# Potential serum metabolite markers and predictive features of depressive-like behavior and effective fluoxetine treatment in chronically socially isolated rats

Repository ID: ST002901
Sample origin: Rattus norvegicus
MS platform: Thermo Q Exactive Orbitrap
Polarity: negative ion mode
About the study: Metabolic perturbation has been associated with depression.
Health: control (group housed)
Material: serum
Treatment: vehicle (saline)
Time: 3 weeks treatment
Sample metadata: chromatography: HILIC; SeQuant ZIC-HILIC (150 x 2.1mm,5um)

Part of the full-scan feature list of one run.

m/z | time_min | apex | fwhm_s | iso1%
215.0105 | 16.70 | 9.0e3 | 40 | -
132.8691 | 16.76 | 2.7e5 | 30 | -
219.1355 | 16.76 | 1.6e5 | 13 | -
155.8753 | 16.76 | 9.6e4 | 13 | -
335.1573 | 16.76 | 4.5e4 | 26 | -
239.0401 | 16.76 | 1.8e4 | 26 | -
267.0721 | 16.76 | 1.2e4 | 50 | -
80.9172 | 16.76 | 8.2e3 | 453 | -
103.0412 | 16.82 | 4.7e5 | 368 | -
138.0319 | 16.82 | 3.3e4 | 17 | -
100.0050 | 16.82 | 2.3e4 | 260 | -
164.0477 | 16.82 | 1.1e4 | 27 | -
221.0308 | 16.82 | 1.1e4 | 37 | -
78.9594 | 16.82 | 9.3e3 | 151 | -
300.0414 | 16.82 | 8.8e3 | 20 | -
225.0998 | 16.87 | 6.2e5 | 13 | -
291.0285 | 16.87 | 5.9e5 | 17 | 8
75.0089 | 16.87 | 4.5e5 | 13 | -
128.9343 | 16.87 | 4.3e5 | 308 | -
213.0863 | 16.87 | 4.0e5 | 17 | -
129.0571 | 16.87 | 3.9e5 | 49 | 7
135.0312 | 16.87 | 3.7e5 | 26 | 4
153.1135 | 16.87 | 3.1e5 | 13 | -
195.0517 | 16.87 | 3.1e5 | 23 | -
391.1286 | 16.87 | 2.9e5 | 17 | 16
101.0254 | 16.87 | 2.5e5 | 33 | 6
116.9299 | 16.87 | 2.4e5 | 218 | -
89.0224 | 16.87 | 2.2e5 | 50 | -
274.1773 | 16.87 | 1.9e5 | 10 | -
293.1759 | 16.87 | 1.2e5 | 23 | 17
131.0726 | 16.87 | 1.1e5 | 857 | 9
313.1858 | 16.87 | 8.7e4 | 13 | -
277.1404 | 16.87 | 8.7e4 | 17 | 12
146.0965 | 16.87 | 7.8e4 | 10 | -
149.0465 | 16.87 | 7.3e4 | 23 | -
191.1045 | 16.87 | 6.9e4 | 10 | -
140.9873 | 16.87 | 6.5e4 | 76 | -
176.0572 | 16.87 | 6.0e4 | 23 | -
89.0028 | 16.87 | 5.9e4 | 40 | -
459.1159 | 16.87 | 5.0e4 | 17 | -
259.0785 | 16.87 | 4.3e4 | 17 | -
491.2284 | 16.87 | 3.8e4 | 13 | -
325.1617 | 16.87 | 3.6e4 | 13 | -
154.9486 | 16.87 | 3.3e4 | 23 | -
286.0263 | 16.87 | 2.8e4 | 13 | -
117.9300 | 16.87 | 2.8e4 | 216 | -
158.0469 | 16.87 | 2.3e4 | 17 | -
114.9912 | 16.87 | 2.2e4 | 257 | -
316.1148 | 16.87 | 1.9e4 | 26 | -
299.0427 | 16.87 | 1.8e4 | 13 | -
272.9679 | 16.87 | 1.6e4 | 17 | -
196.9211 | 16.87 | 1.6e4 | 16 | -
342.0877 | 16.87 | 1.5e4 | 13 | -
181.0727 | 16.87 | 1.5e4 | 69 | -
157.0517 | 16.87 | 1.4e4 | 30 | -
99.9267 | 16.87 | 1.2e4 | 97 | -
221.1550 | 16.87 | 1.2e4 | 20 | -
121.0420 | 16.87 | 1.0e4 | 56 | -
308.0187 | 16.87 | 9.6e3 | 17 | -
233.1549 | 16.87 | 9.4e3 | 26 | -
129.9609 | 16.87 | 9.2e3 | 23 | -
137.0419 | 16.87 | 8.8e3 | 47 | -
166.0519 | 16.87 | 8.2e3 | 66 | -
165.0566 | 16.87 | 8.1e3 | 20 | -
118.9282 | 16.87 | 8.0e3 | 37 | -
61.9882 | 16.93 | 4.1e5 | 33 | -
332.0318 | 16.93 | 1.6e5 | 17 | 13
129.9770 | 16.93 | 1.4e5 | 27 | -
147.0310 | 16.93 | 1.3e5 | 20 | 7
115.0414 | 16.93 | 1.1e5 | 298 | -
432.1317 | 16.93 | 9.3e4 | 13 | -
280.9997 | 16.93 | 9.2e4 | 17 | -
244.1667 | 16.93 | 6.2e4 | 13 | -
281.0730 | 16.93 | 5.8e4 | 13 | -
241.0865 | 16.93 | 5.5e4 | 13 | -
96.9704 | 16.93 | 5.5e4 | 352 | -
230.0761 | 16.93 | 5.1e4 | 20 | -
245.0231 | 16.93 | 4.0e4 | 13 | -
275.0560 | 16.93 | 3.9e4 | 13 | -
247.1302 | 16.93 | 3.6e4 | 17 | -
289.0332 | 16.93 | 3.6e4 | 13 | -
381.0997 | 16.93 | 3.6e4 | 13 | -
144.0313 | 16.93 | 3.6e4 | 20 | -
104.9550 | 16.93 | 3.0e4 | 57 | -
201.0338 | 16.93 | 2.9e4 | 13 | -
144.0677 | 16.93 | 2.8e4 | 109 | -
282.9968 | 16.93 | 2.8e4 | 16 | -
203.0576 | 16.93 | 2.8e4 | 16 | -
217.1197 | 16.93 | 2.8e4 | 16 | -
159.0672 | 16.93 | 2.7e4 | 73 | -
359.0160 | 16.93 | 2.5e4 | 23 | -
349.0606 | 16.93 | 2.4e4 | 16 | -
270.9708 | 16.93 | 2.2e4 | 16 | -
308.1543 | 16.93 | 2.0e4 | 16 | -
527.1028 | 16.93 | 1.8e4 | 13 | -
127.0413 | 16.93 | 1.7e4 | 789 | -
187.1097 | 16.93 | 1.5e4 | 13 | -
77.0156 | 16.93 | 1.5e4 | 30 | -
175.0256 | 16.93 | 1.4e4 | 40 | -
234.9946 | 16.93 | 1.4e4 | 13 | -
338.1974 | 16.93 | 1.4e4 | 30 | -
363.1774 | 16.93 | 1.3e4 | 16 | -
164.9484 | 16.93 | 1.2e4 | 20 | -
236.1058 | 16.93 | 1.2e4 | 50 | -
449.1601 | 16.93 | 1.1e4 | 13 | -
540.3311 | 16.93 | 9.8e3 | 40 | -
194.9064 | 16.93 | 9.3e3 | 43 | -
173.9584 | 16.93 | 9.2e3 | 17 | -
94.9815 | 16.93 | 8.8e3 | 426 | -
199.0272 | 16.93 | 8.1e3 | 30 | -
172.9586 | 16.98 | 8.6e4 | 23 | -
102.9579 | 16.98 | 8.5e4 | 53 | -
218.9638 | 16.98 | 4.0e4 | 20 | -
129.0206 | 16.98 | 3.4e4 | 89 | -
257.1119 | 16.98 | 1.9e4 | 30 | -
139.0525 | 16.98 | 9.0e3 | 53 | -
191.0206 | 16.98 | 8.0e3 | 50 | -
89.0347 | 17.04 | 4.1e4 | 60 | -
229.9374 | 17.04 | 1.2e4 | 53 | -
213.9112 | 17.09 | 2.7e4 | 198 | -
262.9895 | 17.09 | 2.3e4 | 13 | -
251.0773 | 17.09 | 1.9e4 | 73 | -
112.9828 | 17.09 | 1.8e4 | 33 | -
290.1719 | 17.09 | 1.7e4 | 13 | -
220.0079 | 17.09 | 1.7e4 | 63 | -
187.0088 | 17.09 | 1.2e4 | 30 | -
230.1513 | 17.09 | 1.2e4 | 17 | -
194.1040 | 17.09 | 9.4e3 | 140 | -
239.1153 | 17.15 | 4.5e5 | 13 | 11
269.0878 | 17.15 | 9.4e4 | 40 | 12
185.0130 | 17.15 | 3.0e4 | 37 | -
324.0924 | 17.15 | 2.7e4 | 13 | -
229.9527 | 17.15 | 1.7e4 | 53 | -
177.0129 | 17.15 | 1.3e4 | 181 | -
202.0422 | 17.15 | 8.3e3 | 50 | -
202.1204 | 17.20 | 2.3e5 | 13 | 7
157.0128 | 17.20 | 2.1e5 | 204 | 4
71.0139 | 17.20 | 6.9e4 | 23 | -
211.9141 | 17.20 | 3.6e4 | 208 | -
187.0427 | 17.20 | 3.0e4 | 40 | -
208.9352 | 17.20 | 1.1e4 | 43 | -
186.0464 | 17.20 | 9.2e3 | 43 | -
135.0312 | 17.26 | 2.6e5 | 33 | -
277.0127 | 17.26 | 2.6e5 | 13 | 9
199.0707 | 17.26 | 1.1e5 | 10 | -
363.0973 | 17.26 | 8.5e4 | 10 | -
318.0159 | 17.26 | 7.7e4 | 13 | -
180.9740 | 17.26 | 6.6e4 | 470 | -
266.9841 | 17.26 | 4.6e4 | 13 | -
221.0127 | 17.26 | 4.1e4 | 86 | -
345.0004 | 17.26 | 2.0e4 | 20 | -
231.0076 | 17.26 | 1.8e4 | 13 | -
256.9555 | 17.26 | 1.7e4 | 13 | -
189.0421 | 17.26 | 1.3e4 | 13 | -
187.0183 | 17.26 | 1.0e4 | 13 | -
233.1509 | 17.31 | 1.5e5 | 17 | -
173.1303 | 17.31 | 2.2e4 | 13 | -
321.0387 | 17.31 | 1.2e4 | 17 | -
154.9973 | 17.31 | 1.2e4 | 47 | -
186.9347 | 17.31 | 1.0e4 | 53 | -
224.9998 | 17.37 | 3.8e4 | 184 | -
332.1464 | 17.37 | 3.2e4 | 13 | -
288.1200 | 17.37 | 2.8e4 | 13 | -
129.0206 | 17.37 | 2.3e4 | 30 | -
77.0157 | 17.37 | 1.9e4 | 54 | -
379.0506 | 17.37 | 1.4e4 | 17 | -
148.9198 | 17.37 | 1.2e4 | 181 | -
204.0486 | 17.37 | 1.2e4 | 168 | -
164.9580 | 17.37 | 8.3e3 | 50 | -
75.0090 | 17.42 | 3.7e5 | 44 | -
174.0028 | 17.42 | 2.4e5 | 168 | 4
201.0388 | 17.42 | 1.2e5 | 164 | -
101.9820 | 17.42 | 1.9e4 | 121 | -
115.9221 | 17.42 | 1.4e4 | 67 | -
114.9354 | 17.42 | 1.3e4 | 217 | -
171.9874 | 17.42 | 1.2e4 | 77 | -
165.0314 | 17.42 | 8.2e3 | 124 | -
61.9883 | 17.48 | 4.7e5 | 20 | -
132.8691 | 17.48 | 4.4e5 | 17 | -
211.0843 | 17.48 | 2.0e4 | 17 | -
292.9866 | 17.48 | 1.4e4 | 181 | -
182.9221 | 17.65 | 8.2e3 | 30 | -
61.9883 | 17.70 | 5.0e5 | 34 | -
89.0157 | 17.70 | 5.0e4 | 37 | -
126.9372 | 17.76 | 5.2e5 | 64 | -
116.9085 | 17.76 | 2.1e5 | 83 | -
118.9054 | 17.76 | 2.0e5 | 47 | -
121.0308 | 17.76 | 1.3e5 | 70 | -
161.0942 | 17.76 | 1.2e5 | 17 | -
89.0474 | 17.76 | 4.8e4 | 64 | -
89.0340 | 17.76 | 3.8e4 | 47 | -
89.0017 | 17.76 | 2.3e4 | 17 | -
127.0048 | 17.81 | 8.7e3 | 107 | -
129.0571 | 17.87 | 3.4e5 | 34 | -
242.0521 | 17.87 | 3.3e4 | 51 | -
342.9573 | 17.87 | 8.4e3 | 50 | -
160.8430 | 17.93 | 1.7e5 | 47 | -
119.9483 | 17.93 | 7.5e4 | 329 | -
215.0335 | 17.93 | 4.3e4 | 54 | -
78.9192 | 17.93 | 1.0e4 | 187 | -
103.9531 | 17.93 | 9.2e3 | 64 | -
122.0261 | 17.99 | 1.1e5 | 166 | -
293.1355 | 17.99 | 5.1e4 | 24 | -
252.1026 | 17.99 | 2.9e4 | 14 | -
89.0361 | 17.99 | 2.6e4 | 17 | -
147.9403 | 17.99 | 1.3e4 | 191 | -
293.0489 | 18.04 | 1.9e4 | 54 | -
176.8442 | 18.04 | 1.0e4 | 51 | -
340.9603 | 18.04 | 8.7e3 | 34 | -
103.9212 | 18.04 | 8.1e3 | 144 | -
101.0255 | 18.10 | 2.0e5 | 40 | -
121.0308 | 18.10 | 1.3e5 | 20 | -
187.1096 | 18.10 | 9.1e4 | 17 | -
375.1385 | 18.10 | 8.3e4 | 17 | -
365.1098 | 18.10 | 2.1e4 | 14 | -
443.1259 | 18.10 | 2.0e4 | 17 | -
217.0303 | 18.10 | 1.5e4 | 61 | -
274.1523 | 18.10 | 1.3e4 | 13 | -
419.1651 | 18.10 | 1.1e4 | 17 | -
230.1261 | 18.15 | 4.5e4 | 13 | -
315.1655 | 18.15 | 3.1e4 | 24 | -
129.0206 | 18.15 | 2.4e4 | 40 | -
407.0757 | 18.15 | 1.8e4 | 17 | -
233.9305 | 18.21 | 9.0e3 | 91 | -
116.9085 | 18.27 | 2.3e5 | 54 | -
86.0002 | 18.27 | 1.4e5 | 94 | -
112.9829 | 18.27 | 1.9e4 | 77 | -
207.9318 | 18.27 | 9.9e3 | 64 | -
352.8535 | 18.27 | 8.0e3 | 77 | -
103.9530 | 18.32 | 8.3e3 | 40 | -
146.9401 | 18.38 | 3.1e5 | 17 | -
323.1460 | 18.38 | 2.1e4 | 13 | -
61.9883 | 18.43 | 4.7e5 | 30 | -
160.8431 | 18.43 | 3.2e5 | 43 | -
92.0339 | 18.43 | 2.5e4 | 17 | -
128.0543 | 18.43 | 1.1e4 | 64 | -
374.9067 | 18.43 | 8.2e3 | 94 | -
148.9811 | 18.54 | 1.6e4 | 178 | -
326.9033 | 18.54 | 1.5e4 | 158 | -
73.9708 | 18.60 | 6.9e4 | 232 | -
112.9901 | 18.60 | 2.7e4 | 20 | -
75.0090 | 18.65 | 4.0e5 | 27 | -
92.9756 | 18.65 | 1.2e5 | 405 | -
89.0475 | 18.65 | 4.4e4 | 20 | -
394.8906 | 18.65 | 9.4e3 | 77 | -
61.9883 | 18.71 | 4.8e5 | 27 | -
89.0017 | 18.71 | 3.2e4 | 13 | -
172.8309 | 18.71 | 3.2e4 | 50 | -
273.1570 | 18.71 | 1.7e4 | 13 | -
198.9231 | 18.71 | 8.3e3 | 37 | -
129.0206 | 18.77 | 2.2e4 | 30 | -
100.9545 | 18.77 | 8.1e3 | 161 | -
170.8342 | 18.82 | 5.5e4 | 47 | -
174.8299 | 18.82 | 1.7e4 | 33 | -
77.0157 | 18.82 | 1.6e4 | 54 | -
122.8956 | 18.82 | 8.2e3 | 57 | -
162.8402 | 18.88 | 3.5e5 | 50 | -
116.9084 | 18.88 | 2.3e5 | 20 | -
71.0139 | 18.88 | 7.1e4 | 97 | -
168.8372 | 18.88 | 4.4e4 | 44 | -
86.0002 | 18.93 | 1.3e5 | 27 | -
112.9828 | 18.93 | 1.7e4 | 40 | -
103.9529 | 18.93 | 8.8e3 | 17 | -
117.9300 | 18.99 | 2.1e4 | 363 | -
324.9239 | 18.99 | 1.6e4 | 148 | -
232.9756 | 18.99 | 1.3e4 | 104 | -
144.9245 | 18.99 | 1.0e4 | 291 | -
120.9025 | 19.05 | 8.1e4 | 272 | -
89.0026 | 19.05 | 4.9e4 | 74 | -
243.9681 | 19.05 | 3.6e4 | 161 | -
89.0413 | 19.05 | 1.4e4 | 130 | -
315.2037 | 19.05 | 1.1e4 | 14 | -
89.0063 | 19.05 | 1.1e4 | 14 | -
129.9609 | 19.05 | 9.1e3 | 111 | -
170.9452 | 19.16 | 1.5e4 | 242 | -
273.1568 | 19.16 | 1.2e4 | 13 | -
240.9469 | 19.16 | 8.0e3 | 145 | -
101.0254 | 19.22 | 1.9e5 | 57 | -
115.0414 | 19.22 | 1.2e5 | 101 | 8
71.0139 | 19.22 | 6.6e4 | 215 | -
89.0344 | 19.22 | 3.5e4 | 34 | -
89.0033 | 19.22 | 3.3e4 | 44 | -
89.0167 | 19.22 | 2.9e4 | 60 | -
95.0258 | 19.22 | 1.3e4 | 537 | -
360.9740 | 19.22 | 8.4e3 | 168 | -
75.0090 | 19.27 | 3.9e5 | 27 | -
116.9085 | 19.27 | 2.5e5 | 44 | -
118.9054 | 19.27 | 2.4e5 | 37 | -
83.0255 | 19.27 | 7.3e4 | 37 | -
160.8979 | 19.27 | 3.6e4 | 168 | -
138.8614 | 19.27 | 3.0e4 | 528 | -
136.9110 | 19.27 | 1.3e4 | 356 | -
164.8919 | 19.27 | 1.2e4 | 81 | -
262.9106 | 19.27 | 9.2e3 | 47 | -
233.1549 | 19.27 | 8.3e3 | 373 | -
129.0570 | 19.33 | 3.4e5 | 27 | -
91.0293 | 19.33 | 1.6e5 | 97 | -
121.0308 | 19.33 | 1.4e5 | 77 | -
77.0157 | 19.33 | 1.5e4 | 34 | -
238.9320 | 19.33 | 1.3e4 | 131 | -
238.9499 | 19.33 | 1.2e4 | 64 | -
129.0206 | 19.38 | 2.3e4 | 84 | -
89.0365 | 19.38 | 1.8e4 | 30 | -
84.9436 | 19.38 | 1.7e4 | 550 | -
89.0157 | 19.44 | 2.9e4 | 77 | -
302.9421 | 19.44 | 1.1e4 | 121 | -
103.9531 | 19.44 | 9.4e3 | 87 | -
269.0254 | 19.61 | 8.8e3 | 151 | -
207.9714 | 19.77 | 8.2e3 | 14 | -
61.9883 | 19.83 | 4.5e5 | 84 | -
118.9054 | 19.83 | 2.1e5 | 60 | -
89.0350 | 19.83 | 2.5e4 | 14 | -
334.8795 | 19.83 | 1.3e4 | 57 | -
159.8879 | 19.83 | 9.2e3 | 20 | -
197.0228 | 19.83 | 8.4e3 | 131 | -
144.9444 | 19.89 | 2.7e4 | 501 | -
121.0308 | 19.94 | 1.5e5 | 44 | -
86.0002 | 19.94 | 1.3e5 | 50 | -
115.0414 | 19.94 | 9.9e4 | 47 | -
316.9477 | 19.94 | 2.9e4 | 201 | -
384.9352 | 19.94 | 1.5e4 | 60 | -
77.0157 | 19.94 | 1.4e4 | 34 | -
123.0294 | 19.94 | 1.1e4 | 232 | -
452.9225 | 19.94 | 1.1e4 | 104 | -
580.2783 | 19.94 | 1.0e4 | 44 | -
422.9445 | 19.94 | 8.2e3 | 107 | -
145.0518 | 20.00 | 4.4e4 | 60 | -
128.0462 | 20.00 | 3.1e4 | 600 | -
89.0152 | 20.00 | 2.4e4 | 30 | -
354.9571 | 20.00 | 1.4e4 | 74 | -
310.9309 | 20.05 | 1.7e4 | 57 | -
166.9252 | 20.05 | 1.6e4 | 47 | -
182.9467 | 20.05 | 1.1e4 | 40 | -
146.9624 | 20.11 | 4.3e5 | 37 | 1
218.9827 | 20.11 | 1.7e5 | 47 | -
126.8823 | 20.11 | 1.2e5 | 84 | -
304.9139 | 20.11 | 9.3e4 | 27 | 6
118.9675 | 20.11 | 9.0e4 | 37 | -
170.8718 | 20.11 | 9.0e4 | 121 | -
188.9725 | 20.11 | 8.7e4 | 37 | -
178.9498 | 20.11 | 8.7e4 | 37 | -
242.9435 | 20.11 | 7.5e4 | 47 | -
128.8794 | 20.11 | 6.6e4 | 84 | -
164.9281 | 20.11 | 4.6e4 | 47 | -
348.9401 | 20.11 | 2.9e4 | 33 | -
112.9894 | 20.11 | 2.7e4 | 27 | -
191.9470 | 20.11 | 2.5e4 | 57 | -
372.9014 | 20.11 | 2.4e4 | 27 | -
263.0084 | 20.11 | 1.7e4 | 74 | -
130.9668 | 20.11 | 1.5e4 | 50 | -
208.9541 | 20.11 | 1.3e4 | 50 | -
388.8736 | 20.11 | 1.3e4 | 17 | -
440.8891 | 20.11 | 1.2e4 | 23 | -
434.8717 | 20.11 | 1.2e4 | 17 | -
484.9146 | 20.11 | 1.1e4 | 20 | -
130.8763 | 20.11 | 1.1e4 | 84 | -
318.9293 | 20.11 | 1.0e4 | 30 | -
460.9536 | 20.11 | 8.5e3 | 27 | -
174.9492 | 20.17 | 2.7e4 | 40 | -
416.9276 | 20.17 | 1.6e4 | 40 | -
221.9929 | 20.17 | 1.1e4 | 40 | -
478.8981 | 20.17 | 1.1e4 | 17 | -
177.9531 | 20.17 | 8.8e3 | 23 | -
174.9648 | 20.22 | 2.8e4 | 47 | -
174.9507 | 20.22 | 2.6e4 | 27 | -
320.8862 | 20.28 | 5.5e4 | 43 | -
172.8686 | 20.28 | 5.0e4 | 245 | -
286.9696 | 20.28 | 3.9e4 | 67 | -
135.0309 | 20.28 | 2.1e4 | 13 | -
318.9069 | 20.28 | 1.5e4 | 64 | -
219.9860 | 20.28 | 1.3e4 | 40 | -
150.9551 | 20.28 | 1.2e4 | 37 | -
294.8848 | 20.28 | 8.3e3 | 27 | -
77.0157 | 20.33 | 1.3e4 | 23 | -
89.0423 | 20.39 | 9.5e3 | 53 | -
77.0157 | 20.50 | 1.6e4 | 50 | -
191.0106 | 20.50 | 8.3e3 | 20 | -
160.8430 | 20.55 | 3.5e5 | 17 | -
135.0310 | 20.55 | 2.9e4 | 13 | -
330.9958 | 20.55 | 1.3e4 | 94 | -
100.9545 | 20.61 | 8.5e3 | 128 | -
118.9054 | 20.67 | 2.5e5 | 24 | -
86.0002 | 20.67 | 1.2e5 | 17 | -
89.0480 | 20.67 | 4.0e4 | 27 | -
89.0351 | 20.67 | 2.2e4 | 37 | -
116.9084 | 20.72 | 2.5e5 | 34 | -
121.0308 | 20.72 | 1.4e5 | 43 | -
89.0032 | 20.72 | 4.2e4 | 20 | -
123.0213 | 20.72 | 9.7e3 | 30 | -
78.9594 | 20.72 | 8.8e3 | 50 | -
129.0571 | 20.84 | 3.5e5 | 30 | -
115.0414 | 20.84 | 1.0e5 | 367 | -
135.0771 | 20.84 | 1.6e4 | 513 | -
88.9887 | 20.84 | 9.6e3 | 131 | -
101.0254 | 20.89 | 1.2e5 | 64 | -
116.9085 | 20.95 | 2.4e5 | 50 | -
83.0255 | 20.95 | 7.6e4 | 161 | -
143.0725 | 20.95 | 2.3e4 | 354 | -
216.8945 | 20.95 | 2.2e4 | 232 | -
112.9835 | 20.95 | 1.8e4 | 67 | -
